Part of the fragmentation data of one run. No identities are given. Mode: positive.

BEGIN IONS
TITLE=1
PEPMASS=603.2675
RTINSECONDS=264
415.1633 100
227.0578 48
245.0675 45
263.0782 44
416.1667 24
246.0710 8
281.0893 4
209.0489 4
417.1651 4
228.0592 4
END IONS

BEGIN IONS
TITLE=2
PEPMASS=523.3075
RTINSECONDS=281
523.3076 100
END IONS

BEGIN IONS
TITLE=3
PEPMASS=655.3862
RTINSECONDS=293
655.3871 100
653.3728 3
END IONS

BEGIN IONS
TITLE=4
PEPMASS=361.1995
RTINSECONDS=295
361.1980 100
177.1104 44
358.6922 30
END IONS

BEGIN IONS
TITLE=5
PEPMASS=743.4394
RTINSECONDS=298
743.4370 100
END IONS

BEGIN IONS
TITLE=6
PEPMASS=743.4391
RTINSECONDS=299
743.4396 100
END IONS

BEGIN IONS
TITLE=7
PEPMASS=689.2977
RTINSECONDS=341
689.2983 100
473.1914 4
END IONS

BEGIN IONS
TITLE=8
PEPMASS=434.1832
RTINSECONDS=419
119.0868 100
135.0803 71
121.0404 45
166.0363 33
146.1180 31
326.3387 31
417.2667 29
107.0857 26
139.0503 24
185.0093 23
END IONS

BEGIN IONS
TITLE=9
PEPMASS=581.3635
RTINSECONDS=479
581.3646 100
254.2437 6
END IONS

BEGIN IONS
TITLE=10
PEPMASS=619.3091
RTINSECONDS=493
619.3090 100
617.3657 10
499.3643 7
500.3589 3
END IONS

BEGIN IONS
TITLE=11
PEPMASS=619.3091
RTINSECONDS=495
619.3085 100
499.3582 10
617.3719 5
177.1114 4
END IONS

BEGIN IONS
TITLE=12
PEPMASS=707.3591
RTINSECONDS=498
707.3611 100
607.4150 7
587.4078 6
END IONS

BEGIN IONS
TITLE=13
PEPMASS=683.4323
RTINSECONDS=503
683.4304 100
END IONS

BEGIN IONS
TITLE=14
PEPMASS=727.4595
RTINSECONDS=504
727.4586 100
END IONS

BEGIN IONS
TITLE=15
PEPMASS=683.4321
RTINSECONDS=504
683.4319 100
597.3260 2
END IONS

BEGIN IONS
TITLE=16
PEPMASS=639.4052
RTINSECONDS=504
639.4053 100
287.1396 2
END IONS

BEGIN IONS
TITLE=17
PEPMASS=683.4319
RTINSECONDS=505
683.4321 100
292.2285 1
END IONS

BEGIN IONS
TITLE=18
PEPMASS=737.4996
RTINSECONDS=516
737.5005 100
END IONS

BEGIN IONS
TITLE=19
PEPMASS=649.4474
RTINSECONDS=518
649.4490 100
END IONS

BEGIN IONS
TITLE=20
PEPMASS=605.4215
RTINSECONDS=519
605.4213 100
END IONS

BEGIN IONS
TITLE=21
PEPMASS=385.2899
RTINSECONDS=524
385.2910 100
324.3231 15
383.1792 6
297.2849 5
END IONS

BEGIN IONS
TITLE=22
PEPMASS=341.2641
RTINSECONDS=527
341.2638 100
283.2617 59
106.0872 53
326.3033 20
END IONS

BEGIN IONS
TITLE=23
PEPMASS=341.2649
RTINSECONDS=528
341.2645 100
106.0873 19
283.2613 19
326.3022 4
END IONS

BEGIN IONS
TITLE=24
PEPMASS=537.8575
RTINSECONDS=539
227.1997 100
228.2032 14
177.1111 9
333.1823 7
END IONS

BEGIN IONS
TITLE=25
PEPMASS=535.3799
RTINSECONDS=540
227.1988 100
228.2019 16
177.1114 14
133.0867 11
333.1888 6
532.3901 5
533.3862 4
END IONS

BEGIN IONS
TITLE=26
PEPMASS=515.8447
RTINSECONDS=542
227.1988 100
228.2037 20
133.0867 7
377.2150 4
177.1083 4
513.3469 3
END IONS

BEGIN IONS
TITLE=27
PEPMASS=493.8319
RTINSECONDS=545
413.3215 100
227.1989 34
414.3255 30
228.2036 4
END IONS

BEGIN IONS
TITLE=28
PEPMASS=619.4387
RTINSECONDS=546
619.4385 100
END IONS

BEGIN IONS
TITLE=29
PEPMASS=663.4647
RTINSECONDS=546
663.4634 100
661.4204 1
END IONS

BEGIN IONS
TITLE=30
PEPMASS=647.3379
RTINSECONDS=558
647.3386 100
527.3878 5
END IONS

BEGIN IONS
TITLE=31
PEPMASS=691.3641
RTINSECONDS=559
691.3626 100
571.4091 5
END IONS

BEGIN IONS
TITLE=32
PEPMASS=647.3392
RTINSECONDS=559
647.3397 100
527.3951 5
END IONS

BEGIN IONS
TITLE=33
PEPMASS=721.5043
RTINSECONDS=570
721.5073 100
END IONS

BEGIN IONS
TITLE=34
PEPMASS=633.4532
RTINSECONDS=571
633.4535 100
633.8879 3
END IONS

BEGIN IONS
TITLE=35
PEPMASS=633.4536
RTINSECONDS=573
633.4527 100
633.9196 3
END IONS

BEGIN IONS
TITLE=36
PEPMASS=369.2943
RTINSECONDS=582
369.2955 100
311.2917 38
106.0872 32
354.3305 10
310.3080 4
END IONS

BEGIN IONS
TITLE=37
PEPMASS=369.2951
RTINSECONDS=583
369.2940 100
106.0875 52
311.2923 52
354.3335 13
124.0870 4
END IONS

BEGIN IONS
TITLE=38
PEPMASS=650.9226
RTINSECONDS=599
650.9233 100
647.4699 38
648.4691 20
144.0749 12
177.1111 8
199.0968 7
375.1938 7
333.1881 7
166.0896 7
END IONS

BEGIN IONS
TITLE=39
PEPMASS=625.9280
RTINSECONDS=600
144.0759 100
283.2624 86
177.1124 77
166.0901 49
421.2537 46
133.0884 39
377.2150 37
221.1352 34
188.1008 30
265.1664 30
END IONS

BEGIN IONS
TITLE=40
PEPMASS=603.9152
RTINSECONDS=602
133.0877 100
144.0732 71
177.1123 71
333.1843 50
166.0859 33
375.1924 26
END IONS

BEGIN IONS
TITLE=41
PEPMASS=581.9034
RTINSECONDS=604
283.2598 100
133.0865 24
284.2644 20
177.1099 18
166.0873 12
188.1024 10
333.1863 9
144.0763 8
377.2101 8
421.2410 7
END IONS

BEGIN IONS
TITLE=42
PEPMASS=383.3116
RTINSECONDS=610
383.3113 100
368.3865 24
338.3743 10
212.2339 7
350.3759 6
END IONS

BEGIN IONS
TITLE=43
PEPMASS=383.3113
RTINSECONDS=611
383.3112 100
368.3855 11
END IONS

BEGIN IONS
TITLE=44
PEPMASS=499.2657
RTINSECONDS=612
499.2653 100
142.9375 20
419.3093 5
496.3244 4
497.3403 4
496.8261 3
END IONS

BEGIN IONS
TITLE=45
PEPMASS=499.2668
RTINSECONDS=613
499.2654 100
496.3217 13
496.8255 12
497.3339 8
142.9381 7
381.2778 5
END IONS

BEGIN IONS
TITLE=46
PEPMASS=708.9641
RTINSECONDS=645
708.9656 100
166.0915 11
133.0836 9
144.0740 7
END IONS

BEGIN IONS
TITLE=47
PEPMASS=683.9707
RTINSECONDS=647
133.0847 100
166.0908 85
177.1130 60
144.0754 40
333.1913 34
END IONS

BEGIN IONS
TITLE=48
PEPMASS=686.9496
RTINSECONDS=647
686.9491 100
144.0777 20
133.0857 17
177.1106 8
188.0999 7
END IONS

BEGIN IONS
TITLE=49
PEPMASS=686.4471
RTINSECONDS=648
686.4466 100
133.0863 7
166.0898 6
144.0755 6
177.1109 5
289.1582 5
421.2346 4
377.2081 4
455.3361 4
END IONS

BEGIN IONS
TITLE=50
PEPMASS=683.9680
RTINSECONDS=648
133.0842 100
177.1097 71
421.2331 34
377.2164 30
END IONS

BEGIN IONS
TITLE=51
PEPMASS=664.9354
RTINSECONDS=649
664.9335 100
133.0863 7
177.1101 7
188.1012 6
166.0928 4
144.0732 3
END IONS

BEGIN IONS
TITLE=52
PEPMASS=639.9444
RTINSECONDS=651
166.0871 100
177.1086 83
144.0765 73
133.0861 59
421.2473 44
377.2110 34
117.0938 30
333.1826 28
232.1199 27
188.0990 24
END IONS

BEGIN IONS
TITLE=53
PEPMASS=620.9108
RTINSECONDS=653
620.9103 100
133.0874 6
144.0749 5
221.1380 3
166.0877 3
END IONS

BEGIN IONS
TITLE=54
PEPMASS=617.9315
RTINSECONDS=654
615.4391 100
166.0917 32
144.0759 31
133.0870 30
177.1147 21
265.1624 20
377.2135 19
525.2806 16
188.1002 15
END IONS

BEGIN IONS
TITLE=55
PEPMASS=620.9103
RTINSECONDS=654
620.9108 100
166.0892 8
177.1097 8
377.2094 7
END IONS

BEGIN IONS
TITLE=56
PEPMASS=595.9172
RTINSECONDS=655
133.0852 100
177.1104 69
144.0750 45
471.3205 42
221.1350 41
188.1024 36
333.1832 33
377.2090 33
421.2416 33
END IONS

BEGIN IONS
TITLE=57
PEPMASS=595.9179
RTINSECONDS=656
133.0860 100
177.1119 64
188.1073 45
333.1875 29
377.2159 29
569.3134 28
144.0762 26
499.3608 25
END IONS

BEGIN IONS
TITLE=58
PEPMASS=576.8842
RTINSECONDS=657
576.8838 100
133.0901 8
188.1023 8
END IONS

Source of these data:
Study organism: Homo sapiens
Instrument: maXis
Material: child mattress dust
Health: no asthma
Data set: Mattress Dust
Repository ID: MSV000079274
